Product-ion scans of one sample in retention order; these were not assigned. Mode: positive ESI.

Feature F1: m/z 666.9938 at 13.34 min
623.0288/18; 622.1240/4; 622.0264/100; 610.7460/5; 602.0325/5; 576.0124/5; 558.0189/4; 540.0053/13; 508.7985/4; 480.8869/4; 479.7586/4; 399.1034/4; 384.8733/4; 330.0667/5; 321.1893/5; 292.9209/4; 254.1590/6; 153.0559/5; 83.0564/4

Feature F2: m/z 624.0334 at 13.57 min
622.0295/100; 558.0175/5; 540.0071/15; 477.9887/6; 475.9940/4; 393.9701/5

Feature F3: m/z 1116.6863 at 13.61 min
687.8683/24; 686.3256/26; 544.7240/33; 514.2457/22; 350.1126/23; 331.1851/32; 331.1174/27; 286.1389/24; 277.1180/23; 275.2106/34; 261.0914/25; 260.1409/33; 244.0949/24; 240.1361/23; 230.1500/23; 217.0954/23; 202.0857/27; 201.1215/28; 170.0607/34; 160.0910/26; 159.0920/71; 137.0790/24; 136.0760/24; 132.0844/33; 130.1032/30; 130.0633/31; 129.1032/100; 102.0516/25

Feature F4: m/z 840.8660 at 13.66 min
817.3912/24; 795.3997/25; 758.4048/24; 547.2832/22; 502.3139/24; 385.2035/23; 344.1132/23; 300.1576/23; 257.1230/22; 226.1210/25; 216.1004/22; 215.1414/31; 200.1420/23; 197.1281/39; 187.1522/25; 186.1219/23; 184.1071/25; 173.1288/40; 167.0850/24; 159.0951/28; 157.0983/27; 141.0673/23; 136.0750/33; 129.1013/100; 120.0801/82; 110.0729/36; 102.0565/41; 101.0723/33

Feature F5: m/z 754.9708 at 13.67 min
750.3901/36; 741.3812/24; 578.3052/27; 552.2375/23; 518.7985/29; 374.1823/23; 298.1425/24; 288.1389/24; 275.2063/23; 270.1059/30; 268.1311/35; 255.1140/27; 231.1324/27; 223.1399/24; 212.0993/26; 205.0999/32; 201.1215/50; 189.0859/23; 188.1150/23; 159.0895/28; 157.0609/25; 143.1217/44; 136.0770/68; 130.0666/43; 129.1006/100; 120.0811/60; 113.0689/28; 104.0545/25

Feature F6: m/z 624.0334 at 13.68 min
622.0287/100; 558.0140/6; 540.0053/15; 477.9884/7

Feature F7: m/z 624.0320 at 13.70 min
622.0292/100; 558.0145/5; 540.0059/14; 477.9898/6; 475.9936/4; 393.9710/4

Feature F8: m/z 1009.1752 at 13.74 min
889.0290/22; 824.0034/38; 823.5066/21; 773.4758/23; 716.4438/33; 630.9359/24; 500.2721/27; 469.2342/20; 413.1869/23; 364.1501/21; 356.1611/21; 286.1410/23; 277.1162/37; 259.1055/25; 242.1497/31; 241.0809/21; 216.1005/30; 207.1073/26; 198.0867/23; 186.1264/29; 173.1295/29; 171.1152/20; 159.0908/29; 136.0751/53; 130.1057/20; 129.1018/70; 121.0855/21; 120.0793/100

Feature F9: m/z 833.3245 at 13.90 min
716.9379/24; 716.4447/26; 636.3419/19; 618.3494/18; 550.2742/19; 541.2770/19; 469.2398/20; 429.2172/19; 383.2572/23; 355.1600/18; 251.1035/21; 243.1335/20; 219.1112/21; 215.1394/23; 201.1237/21; 187.1094/19; 187.0743/24; 183.1499/20; 173.1281/23; 169.0958/19; 159.0899/29; 155.0810/27; 136.0757/31; 130.0619/27; 129.1017/100; 121.0822/24; 120.0808/60; 110.0692/21

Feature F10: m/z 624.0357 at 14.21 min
622.0294/100; 558.0150/6; 540.0060/16; 477.9907/7; 475.9931/5

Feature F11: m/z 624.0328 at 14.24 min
622.0289/100; 558.0140/4; 540.0068/17; 477.9894/7; 393.9690/4

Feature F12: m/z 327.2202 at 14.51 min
327.2206/100; 325.2027/27; 311.0976/9; 285.2648/9; 282.1445/9; 269.1560/9; 263.9604/8; 251.9070/9; 235.0256/10; 220.8600/17; 218.0762/8; 217.8180/8; 215.1478/12; 213.9951/8; 212.8739/9; 206.1046/8; 204.9822/8; 193.1013/9; 167.0091/8; 160.9538/8; 156.9742/9; 150.0200/17; 149.0220/15; 126.9796/9; 121.0996/8; 115.9618/13; 111.1167/8; 91.0547/9

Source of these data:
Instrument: maXis
Sample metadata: run type: blank; method: aqueous extract, maXis
Dataset: Human dataset
MassIVE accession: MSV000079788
